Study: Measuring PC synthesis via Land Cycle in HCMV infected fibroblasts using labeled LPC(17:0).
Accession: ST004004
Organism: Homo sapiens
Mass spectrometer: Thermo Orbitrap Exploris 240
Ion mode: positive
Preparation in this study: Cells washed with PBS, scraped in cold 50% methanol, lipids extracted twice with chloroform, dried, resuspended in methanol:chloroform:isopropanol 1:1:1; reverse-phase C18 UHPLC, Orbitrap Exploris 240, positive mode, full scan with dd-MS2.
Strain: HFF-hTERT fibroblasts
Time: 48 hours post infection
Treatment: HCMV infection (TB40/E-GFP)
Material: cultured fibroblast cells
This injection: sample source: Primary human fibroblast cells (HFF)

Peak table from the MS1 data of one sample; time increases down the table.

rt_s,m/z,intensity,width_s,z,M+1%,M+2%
311,505.206,6.6e4,7,-,-,-
311,709.540,6.1e4,5,-,-,-
312,495.383,4.9e5,6,1,34,5
312,379.263,4.2e5,8,1,27,-
312,423.269,1.7e5,8,-,-,-
312,397.273,1.6e5,8,1,28,-
312,432.405,1.6e5,8,-,-,-
312,422.273,9.5e4,7,-,-,-
312,358.332,7.3e4,9,-,-,-
312,752.508,7.0e4,4,-,-,-
312,399.367,6.9e4,9,-,-,-
312,701.253,5.5e4,4,-,-,-
312,467.352,6.0e5,6,1,37,7
312,453.336,2.0e5,6,1,36,-
312,373.311,1.3e5,8,-,-,-
312,421.310,8.9e4,8,-,-,-
312,702.470,7.8e4,13,-,-,-
312,393.278,7.6e4,6,-,-,-
312,642.515,6.1e4,5,-,-,-
313,458.401,1.3e5,8,-,-,-
313,421.254,7.4e4,7,-,-,-
314,680.450,4.1e5,8,1,46,-
314,423.395,2.4e5,7,1,30,-
314,682.466,2.1e5,11,1,44,-
314,704.486,2.1e5,9,1,34,16
314,304.261,1.9e5,8,1,18,-
314,600.499,1.1e5,6,1,31,-
314,624.531,7.5e4,6,-,-,-
314,456.405,7.2e4,8,-,-,-
315,550.387,2.8e5,8,1,33,9
315,292.261,2.6e5,8,-,-,-
315,343.169,1.4e5,9,1,32,-
315,537.535,5.5e4,7,-,-,-
315,525.535,6.9e4,8,-,-,-
315,445.120,6.4e4,9,1,39,-
315,347.315,6.2e4,6,-,-,-
315,660.489,5.1e4,6,-,-,-
316,557.525,8.8e4,7,-,-,-
316,598.489,7.3e4,5,-,-,-
317,438.394,2.8e5,8,1,28,-
317,708.481,1.8e5,9,1,42,-
317,437.410,9.3e4,8,-,-,-
317,303.289,8.5e4,6,-,-,-
317,554.462,6.1e4,6,1,54,-
317,323.256,5.7e4,6,-,-,-
317,652.499,5.3e4,4,-,-,-
318,706.466,2.3e5,8,1,37,-
318,479.391,6.6e4,8,-,-,-
318,374.290,5.6e4,6,-,-,-
319,427.260,6.4e4,5,-,-,-
319,374.327,1.3e5,7,1,25,-
319,458.420,7.3e4,7,-,-,-
319,484.417,6.0e4,6,-,-,-
320,339.289,4.9e5,6,1,26,-
320,405.278,9.3e4,7,1,36,-
320,399.327,5.4e4,7,-,-,-
320,265.253,4.1e5,9,1,20,-
320,664.455,3.9e5,8,1,38,-
320,391.342,3.8e5,6,1,21,-
320,400.323,1.4e5,6,-,-,-
320,247.242,9.8e4,11,-,-,-
320,439.320,8.7e4,6,1,31,-
320,714.470,7.4e4,8,1,36,-
320,718.463,7.3e4,6,1,41,-
320,492.462,6.9e4,6,1,41,-
320,533.280,6.5e4,6,1,38,-
322,678.471,2.1e5,17,1,49,-
322,408.368,9.6e4,7,-,-,-
323,311.179,1.7e5,13,1,28,-
324,297.279,1.6e5,6,1,21,-
324,356.327,1.4e5,6,1,16,-
324,466.329,1.3e5,8,-,-,-
324,409.380,1.1e5,6,1,23,-
324,691.474,1.1e5,11,-,-,-
324,659.482,8.5e4,5,2,58,-
324,383.313,8.4e4,6,-,-,-
324,451.426,5.5e4,5,1,37,-
324,629.195,5.2e4,8,1,59,-
324,378.309,1.3e5,6,1,25,-
324,628.195,7.6e4,6,-,-,-
324,622.515,6.7e4,21,-,-,-
324,637.468,5.9e4,11,2,82,-
324,523.157,5.2e4,6,-,-,-
325,744.479,5.8e4,9,1,46,-
325,457.448,5.6e4,6,-,-,-
326,722.497,6.1e5,7,1,41,-
326,367.282,3.3e5,6,1,21,-
326,600.499,2.0e5,5,1,40,-
326,327.289,1.8e5,6,1,21,-
326,319.194,6.5e4,6,-,-,-
326,455.169,6.5e4,7,-,-,-
326,419.236,1.9e5,6,1,44,-
326,345.300,1.5e5,6,1,17,-
326,615.455,8.1e4,5,2,84,-
326,452.352,6.2e4,5,1,35,-
327,453.336,6.4e5,5,1,32,-
327,690.471,2.9e5,11,-,-,-
327,397.274,1.3e5,6,1,30,-
327,593.442,8.2e4,6,2,68,-
327,521.360,7.0e4,5,-,-,-
327,510.392,6.8e4,9,1,52,-
327,702.471,5.4e4,10,1,43,-
327,439.339,1.5e5,6,1,31,37
327,325.211,1.4e5,6,1,19,-
327,369.347,1.1e5,6,-,-,-
327,399.366,7.3e4,14,-,-,-
327,420.345,6.2e4,16,-,-,-
327,740.486,5.5e4,7,1,49,-
328,423.395,2.6e5,6,1,25,-
328,328.321,7.3e4,5,-,-,-
328,508.376,7.3e4,10,1,29,-
329,415.342,3.8e5,5,1,29,-
329,298.310,1.0e5,6,-,-,-
329,520.359,8.8e4,7,-,-,-
329,452.410,8.6e4,6,1,32,-
329,433.352,7.8e4,5,-,-,-
329,571.429,6.6e4,6,2,78,-
329,296.295,2.2e5,6,1,28,-
329,450.379,1.7e5,6,1,27,-
329,534.473,1.2e5,4,1,32,-
329,481.331,6.9e4,4,-,-,-
330,465.442,7.7e4,5,1,34,-
331,570.556,6.9e4,6,-,-,-
331,549.416,6.6e4,5,2,64,-
331,437.410,5.7e5,5,1,31,7
332,487.447,9.8e4,5,-,-,-
332,337.271,8.9e4,4,-,-,-
332,237.079,8.0e4,4,-,-,-
332,339.287,6.6e5,5,1,19,-
332,317.305,1.9e5,6,1,31,-
332,434.170,1.8e5,5,1,28,17
332,417.336,8.5e4,5,-,-,-
333,441.298,9.8e4,21,-,-,-
333,700.253,7.2e4,27,-,-,-
334,454.389,1.7e5,4,-,-,-
334,594.160,8.1e4,8,-,-,-
334,479.320,6.1e4,25,-,-,-
334,385.415,2.9e5,5,-,-,-
334,342.337,2.4e5,5,-,-,-
334,400.181,1.0e5,29,-,-,-
334,760.585,9.0e4,3,-,-,-
334,586.452,8.3e4,5,-,-,-
334,419.262,8.0e4,8,-,-,-
334,791.561,7.1e4,4,-,-,-
334,559.476,6.1e4,8,-,-,-
335,589.564,4.9e5,4,1,52,-
335,539.551,2.1e5,5,-,-,-
335,363.252,1.4e5,6,-,-,-
335,442.389,1.4e5,4,-,-,-
335,734.497,1.3e5,8,-,-,-
335,368.247,1.0e5,4,-,-,-
335,483.347,8.8e4,16,-,-,-
335,530.421,8.7e4,13,-,-,-
335,484.384,6.3e4,5,-,-,-
336,664.454,2.3e5,8,-,-,-
336,704.486,2.0e5,13,1,50,-
336,355.252,1.6e5,6,-,-,-
336,724.512,4.7e5,11,1,49,-
336,708.481,1.4e5,8,-,-,-
336,431.169,1.3e5,4,-,-,-
336,693.614,1.2e5,11,-,-,-
336,363.182,1.1e5,3,-,-,-
336,315.232,9.6e4,6,-,-,-
336,736.512,9.5e4,13,-,-,-
336,386.419,9.5e4,4,-,-,-
336,427.173,8.1e4,9,-,-,-
337,552.402,1.6e5,6,-,-,-
337,746.494,1.1e5,8,-,-,-
337,451.426,1.0e5,5,-,-,-
337,710.497,8.2e4,13,-,-,-
337,448.269,6.7e4,5,-,-,-
337,502.353,1.6e5,4,-,-,-
337,721.490,1.2e5,4,-,-,-
337,295.195,1.2e5,4,-,-,-
337,762.219,9.9e4,8,-,-,-
337,453.224,7.4e4,6,-,-,-
338,664.585,5.0e5,4,1,39,-
338,642.603,2.6e5,3,-,-,-
338,343.321,2.5e5,6,-,-,-
338,653.502,2.2e5,4,-,-,-
338,313.205,1.1e5,6,-,-,-
338,709.594,1.1e5,4,-,-,-
339,406.298,7.0e5,6,-,-,-
339,714.623,6.5e5,3,1,46,-
339,768.634,5.3e5,4,-,-,-
339,365.303,5.2e5,6,-,-,-
339,449.285,4.9e5,6,1,42,-
339,707.599,4.8e5,3,-,-,-
339,1080.920,4.3e5,4,1,85,-
339,450.304,3.7e5,6,-,-,-
339,424.308,3.2e5,5,-,-,-
339,725.610,2.9e5,3,-,-,-
339,798.719,2.9e5,6,1,45,-
339,418.389,2.8e5,4,-,-,-
339,763.564,2.7e5,4,1,39,-
339,809.610,2.5e5,4,-,-,-
339,299.294,2.1e5,4,-,-,-
339,805.616,2.0e5,4,-,-,-
339,783.686,1.9e5,3,-,-,-
339,790.603,1.5e5,4,-,-,-
